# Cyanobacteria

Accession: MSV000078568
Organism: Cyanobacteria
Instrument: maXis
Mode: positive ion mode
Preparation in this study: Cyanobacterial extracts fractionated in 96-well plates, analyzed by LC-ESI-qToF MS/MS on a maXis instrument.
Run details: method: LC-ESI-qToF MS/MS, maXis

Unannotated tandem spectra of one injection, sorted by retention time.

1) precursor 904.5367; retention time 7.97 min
226.950: 129, 331.159: 88, 350.209: 106, 359.142: 95, 392.292: 93, 412.165: 149, 430.161: 91, 445.200: 104, 466.233: 82, 467.183: 115, 477.332: 82, 484.190: 126, 485.203: 90, 571.294: 136, 593.276: 713, 594.279: 412, 595.278: 195, 596.277: 93, 611.297: 115, 708.338: 999, 709.342: 312, 873.391: 84

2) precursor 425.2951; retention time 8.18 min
90.898: 940, 221.860: 881, 248.127: 705, 262.072: 744, 280.103: 666, 288.928: 803, 301.146: 705, 350.131: 705, 355.164: 999, 383.216: 725, 385.182: 823, 387.165: 705, 423.231: 685

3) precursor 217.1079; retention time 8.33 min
50.010: 80, 162.079: 86, 194.951: 61, 215.091: 144, 217.105: 999

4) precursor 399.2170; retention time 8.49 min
125.020: 758, 149.090: 775, 156.135: 638, 166.083: 775, 173.024: 723, 243.947: 706, 264.954: 483, 283.272: 672, 307.858: 792, 328.929: 758, 330.920: 999, 335.322: 655, 357.159: 810, 357.230: 758, 380.293: 638, 383.404: 861, 397.254: 620, 397.289: 758

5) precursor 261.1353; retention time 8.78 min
54.992: 962, 188.143: 703, 199.135: 796, 211.084: 796, 220.126: 777, 241.186: 814, 258.279: 999, 259.114: 648, 259.283: 759

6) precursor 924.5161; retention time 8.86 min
158.965: 37, 159.967: 44, 243.941: 35, 261.959: 35, 305.168: 36, 342.012: 42, 373.186: 38, 405.257: 43, 431.929: 40, 437.306: 35, 473.311: 38, 488.949: 44, 525.956: 40, 599.228: 34, 677.971: 43, 678.975: 38, 789.992: 156, 790.624: 39, 898.074: 49, 922.009: 999, 922.522: 49, 923.011: 224

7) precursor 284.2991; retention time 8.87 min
97.102: 66, 102.074: 61, 112.125: 54, 116.113: 85, 123.116: 57, 146.066: 55, 163.149: 64, 171.862: 57, 177.162: 66, 205.182: 69, 213.188: 60, 224.217: 93, 229.209: 69, 240.914: 58, 241.087: 60, 260.066: 57, 276.154: 87, 282.185: 84, 282.273: 48, 284.295: 999

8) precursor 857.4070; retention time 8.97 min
158.961: 878, 211.041: 580, 226.956: 782, 242.926: 594, 262.253: 567, 302.225: 688, 321.248: 675, 408.228: 580, 429.300: 742, 473.170: 999, 474.168: 661, 498.896: 567, 529.757: 742, 563.148: 580, 582.849: 594, 604.913: 553, 718.871: 634, 719.864: 607, 726.012: 702, 757.361: 796, 771.473: 553, 812.996: 621

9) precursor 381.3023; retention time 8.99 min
52.899: 58, 106.946: 62, 141.128: 52, 158.961: 66, 175.956: 77, 219.204: 63, 227.957: 68, 236.151: 80, 277.097: 60, 284.030: 74, 302.221: 58, 313.213: 65, 314.849: 63, 317.159: 53, 338.347: 60, 339.149: 53, 345.245: 66, 369.808: 72, 379.191: 52, 381.297: 999

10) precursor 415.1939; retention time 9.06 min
116.053: 967, 118.047: 457, 172.115: 691, 173.114: 372, 197.978: 414, 225.226: 616, 231.217: 500, 247.072: 510, 337.155: 372, 350.985: 457, 371.163: 414, 372.180: 404, 372.241: 393, 396.410: 329, 397.409: 553, 400.342: 510, 411.851: 702, 412.170: 372, 412.251: 372, 413.208: 425, 413.262: 999, 413.323: 733

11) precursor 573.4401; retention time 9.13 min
141.163: 105, 175.136: 84, 223.092: 84, 224.205: 84, 226.951: 90, 300.867: 93, 311.321: 93, 319.947: 93, 371.166: 82, 428.888: 86, 435.200: 99, 442.294: 93, 464.877: 84, 482.779: 103, 508.880: 99, 528.000: 95, 528.965: 86, 542.339: 86, 570.328: 147, 571.303: 88, 571.363: 88, 573.432: 999

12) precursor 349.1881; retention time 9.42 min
198.210: 89, 210.995: 67, 218.183: 67, 219.174: 59, 280.116: 59, 281.981: 53, 309.001: 62, 322.286: 82, 326.933: 56, 329.254: 83, 346.351: 58, 347.129: 53, 347.207: 70, 347.256: 127, 347.326: 59, 349.185: 999

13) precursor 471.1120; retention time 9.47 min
116.053: 192, 117.057: 165, 128.143: 304, 138.127: 133, 172.114: 999, 172.141: 136, 178.087: 162, 184.106: 150, 235.036: 130, 264.931: 139, 268.014: 277, 269.031: 150, 270.024: 224, 286.033: 224, 289.042: 133, 330.885: 127, 365.039: 130, 393.882: 127, 468.295: 141, 468.535: 174, 469.296: 755, 469.378: 280

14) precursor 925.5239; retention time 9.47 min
197.189: 72, 200.951: 64, 226.949: 155, 242.923: 69, 243.935: 67, 268.979: 82, 317.907: 67, 333.943: 72, 362.923: 70, 421.326: 64, 475.326: 64, 496.543: 75, 514.407: 64, 517.074: 76, 535.461: 64, 677.979: 209, 745.382: 67, 787.847: 64, 789.983: 141, 922.009: 999, 923.013: 570, 924.012: 96

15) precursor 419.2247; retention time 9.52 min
124.021: 416, 127.150: 399, 138.037: 999, 167.082: 433, 178.071: 408, 180.073: 466, 192.081: 408, 204.081: 666, 206.097: 541, 214.163: 591, 218.101: 425, 218.924: 533, 219.107: 458, 226.952: 766, 247.142: 441, 261.136: 449, 278.105: 616, 279.102: 491, 300.173: 458, 353.258: 458, 360.181: 475, 396.231: 416

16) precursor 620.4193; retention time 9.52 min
121.065: 141, 172.120: 95, 177.119: 95, 184.885: 92, 226.952: 138, 263.023: 110, 337.856: 174, 338.379: 97, 424.879: 97, 466.491: 102, 473.099: 125, 584.375: 97, 584.882: 102, 604.605: 120, 605.600: 102, 616.503: 95, 616.928: 128, 617.343: 120, 617.454: 138, 617.926: 210, 618.435: 151, 620.410: 999

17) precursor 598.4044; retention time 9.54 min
111.121: 80, 166.091: 82, 183.200: 79, 189.092: 79, 226.952: 99, 235.793: 111, 249.116: 87, 298.160: 80, 344.827: 77, 362.921: 82, 380.289: 97, 388.294: 85, 410.918: 79, 417.890: 74, 471.801: 84, 496.335: 94, 538.860: 80, 588.913: 80, 595.378: 323, 595.913: 126, 596.390: 243, 598.396: 999

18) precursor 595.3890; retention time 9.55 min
133.092: 520, 166.091: 520, 177.119: 333, 212.248: 463, 221.147: 341, 254.280: 357, 319.182: 333, 431.157: 357, 470.385: 495, 473.125: 349, 486.353: 357, 525.237: 439, 526.350: 398, 540.778: 333, 550.773: 366, 562.865: 366, 592.508: 333, 593.223: 366, 593.309: 512, 593.752: 341, 593.873: 366, 595.385: 999

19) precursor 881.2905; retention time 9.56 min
116.053: 32, 158.964: 63, 172.115: 123, 214.909: 39, 226.953: 58, 265.956: 32, 268.028: 50, 288.034: 72, 309.277: 39, 329.251: 36, 362.929: 41, 458.118: 35, 467.962: 37, 471.104: 999, 472.108: 235, 473.103: 611, 474.103: 204, 475.101: 90, 476.094: 37, 488.299: 34, 572.918: 33, 674.892: 35

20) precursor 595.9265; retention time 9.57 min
133.085: 749, 158.968: 799, 177.119: 749, 211.090: 616, 214.160: 799, 226.952: 616, 254.277: 999, 255.246: 666, 282.275: 782, 320.674: 982, 371.209: 932, 380.274: 699, 430.162: 632, 483.382: 599, 527.282: 799, 546.858: 616, 562.860: 682, 587.397: 849, 587.899: 666, 592.367: 732, 593.320: 666, 594.276: 782

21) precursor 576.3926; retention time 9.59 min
173.074: 314, 221.171: 300, 240.902: 385, 264.925: 285, 288.931: 378, 301.920: 350, 304.891: 293, 306.885: 335, 343.229: 307, 362.922: 321, 399.268: 285, 420.894: 321, 451.274: 364, 470.303: 307, 509.792: 300, 547.836: 371, 565.810: 385, 565.886: 392, 566.383: 314, 573.413: 307, 573.912: 999, 574.416: 585

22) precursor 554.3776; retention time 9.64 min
188.100: 71, 200.959: 79, 359.268: 78, 387.338: 79, 402.278: 65, 417.753: 79, 422.925: 73, 460.272: 72, 486.340: 79, 510.484: 81, 519.837: 92, 543.381: 89, 543.890: 68, 544.408: 71, 550.613: 103, 551.355: 315, 551.633: 184, 551.896: 76, 552.355: 154, 552.393: 188, 552.632: 89, 554.371: 999

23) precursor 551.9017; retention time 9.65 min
111.121: 624, 133.094: 999, 148.008: 416, 172.123: 572, 174.123: 562, 210.114: 489, 254.147: 447, 254.280: 468, 333.187: 489, 336.258: 624, 341.340: 447, 375.967: 458, 406.264: 552, 417.288: 416, 417.730: 468, 418.236: 447, 507.843: 468, 509.273: 458, 525.287: 416, 543.382: 427, 543.872: 520, 547.980: 531

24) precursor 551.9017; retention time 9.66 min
89.060: 413, 133.090: 519, 143.082: 490, 155.102: 413, 177.113: 577, 184.888: 817, 188.105: 432, 243.047: 528, 256.953: 490, 291.867: 471, 300.735: 471, 307.185: 404, 413.107: 509, 417.239: 490, 427.751: 528, 518.354: 509, 526.300: 423, 542.371: 452, 543.375: 999, 544.872: 452, 549.434: 423, 550.330: 461

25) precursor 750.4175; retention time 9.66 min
226.951: 156, 258.288: 86, 275.169: 106, 325.064: 153, 369.191: 84, 427.216: 89, 441.294: 74, 465.207: 76, 469.285: 73, 512.279: 87, 530.849: 73, 532.853: 74, 654.320: 76, 683.438: 82, 686.427: 71, 693.348: 125, 709.377: 999, 710.386: 519, 711.378: 381, 712.472: 76, 713.384: 106, 730.522: 78

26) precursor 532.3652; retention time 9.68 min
90.976: 94, 166.086: 92, 226.956: 98, 309.260: 94, 314.235: 94, 349.227: 126, 369.386: 104, 395.724: 118, 447.376: 88, 479.300: 106, 496.840: 84, 521.359: 124, 524.384: 88, 529.207: 102, 529.262: 106, 529.318: 104, 529.407: 173, 529.553: 120, 530.288: 88, 530.386: 162, 530.445: 84, 532.357: 999

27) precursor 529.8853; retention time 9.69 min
221.137: 463, 235.207: 547, 243.115: 431, 243.944: 547, 252.168: 610, 309.197: 463, 341.332: 431, 373.140: 463, 381.315: 484, 393.238: 452, 395.229: 810, 403.293: 463, 407.151: 442, 447.923: 536, 465.220: 473, 520.999: 452, 521.358: 452, 521.877: 558, 522.062: 463, 522.355: 494, 527.400: 999, 529.888: 831

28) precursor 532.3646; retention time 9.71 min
134.997: 53, 166.091: 38, 177.111: 49, 242.846: 39, 258.899: 38, 311.925: 36, 329.238: 55, 361.100: 41, 386.848: 44, 417.182: 39, 465.217: 45, 466.220: 58, 482.254: 44, 492.406: 38, 508.355: 50, 519.901: 46, 521.865: 115, 522.370: 44, 529.871: 51, 530.329: 44, 530.384: 66, 532.357: 999

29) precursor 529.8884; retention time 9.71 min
177.111: 366, 226.952: 649, 232.131: 483, 254.144: 475, 291.262: 366, 298.156: 500, 324.046: 366, 350.120: 416, 380.278: 516, 395.227: 400, 395.723: 999, 426.361: 366, 452.187: 391, 465.247: 400, 489.095: 566, 521.367: 383, 521.867: 475, 522.368: 483, 526.296: 375, 527.387: 733, 528.235: 416, 529.883: 633

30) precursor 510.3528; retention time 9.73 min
144.077: 473, 172.116: 446, 199.122: 562, 225.940: 490, 226.949: 990, 308.893: 401, 354.891: 419, 374.040: 428, 381.175: 437, 382.112: 428, 433.367: 401, 464.529: 392, 468.983: 464, 471.106: 856, 473.110: 464, 473.164: 392, 487.288: 428, 507.316: 651, 507.799: 437, 508.336: 490, 508.534: 526, 508.579: 999
